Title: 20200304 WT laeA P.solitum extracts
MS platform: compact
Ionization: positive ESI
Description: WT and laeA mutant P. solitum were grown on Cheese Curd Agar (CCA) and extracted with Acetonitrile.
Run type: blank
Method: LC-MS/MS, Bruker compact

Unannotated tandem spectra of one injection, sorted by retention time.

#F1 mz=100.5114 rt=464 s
# M/Z RA
95.955 100
97.950 100

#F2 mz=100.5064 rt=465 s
# M/Z RA
96.008 100

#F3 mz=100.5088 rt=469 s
# M/Z RA
95.950 100
98.961 87
96.007 47

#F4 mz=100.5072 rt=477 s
# M/Z RA
98.959 100
95.962 91
97.007 57
96.959 52

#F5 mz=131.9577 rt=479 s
# M/Z RA
113.963 100
115.963 71
116.971 68
126.963 52
124.964 48
99.948 39
117.958 24
108.912 21
118.966 21
98.959 18
128.961 17
103.017 16
122.962 15
123.959 15
118.908 14
109.944 10
97.998 10
97.952 10
112.979 9
97.014 9
99.003 9
103.054 8
97.034 8
110.908 8
129.987 8
104.951 7
94.898 7
102.945 7

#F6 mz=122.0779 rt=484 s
# M/Z RA
99.947 100
109.943 78
100.945 16
97.954 15
117.959 12
113.960 6
101.948 5

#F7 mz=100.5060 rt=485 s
# M/Z RA
98.960 100
95.957 66
96.006 34

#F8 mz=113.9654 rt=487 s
# M/Z RA
98.006 100
99.004 31
113.964 27
96.010 24
107.012 19
97.008 18
105.012 15
98.961 14
106.013 13
95.010 12
112.029 8
100.944 8
100.007 8
99.945 8
97.968 7
97.065 7
111.974 7
104.946 7
106.942 6

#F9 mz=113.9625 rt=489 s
# M/Z RA
98.006 100
107.009 43
113.963 36
99.006 28
96.081 23
100.950 23
97.967 21
111.964 16
105.015 15
109.019 13
95.010 12
101.001 12
98.957 11
108.013 11
106.013 11
102.998 11
97.006 10
109.965 9

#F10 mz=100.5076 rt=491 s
# M/Z RA
95.953 100
98.987 44
97.954 27

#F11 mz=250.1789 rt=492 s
# M/Z RA
115.959 100
133.969 29
113.965 14
97.966 10
144.917 9
116.960 8
224.925 8
180.930 7
178.929 7
136.936 6
110.071 6
208.916 6
172.923 5
216.915 5
117.958 5
157.061 5
196.930 5
114.960 4
116.061 4
200.931 4
198.926 4
106.071 4
190.865 4
98.961 4
109.050 4
160.912 4
104.965 4
180.091 4

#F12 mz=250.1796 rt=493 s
# M/Z RA
115.961 100
133.968 23
113.966 15
114.964 11
144.917 11
147.074 9
97.063 9
116.966 8
224.944 8
196.931 8
166.921 7
208.919 7
206.916 6
105.073 6
172.922 6
132.967 6
178.919 6
216.916 5
131.976 5
205.904 5
137.960 5
129.077 5
106.997 5
162.913 5
104.966 4
119.090 4
152.977 4
106.061 4
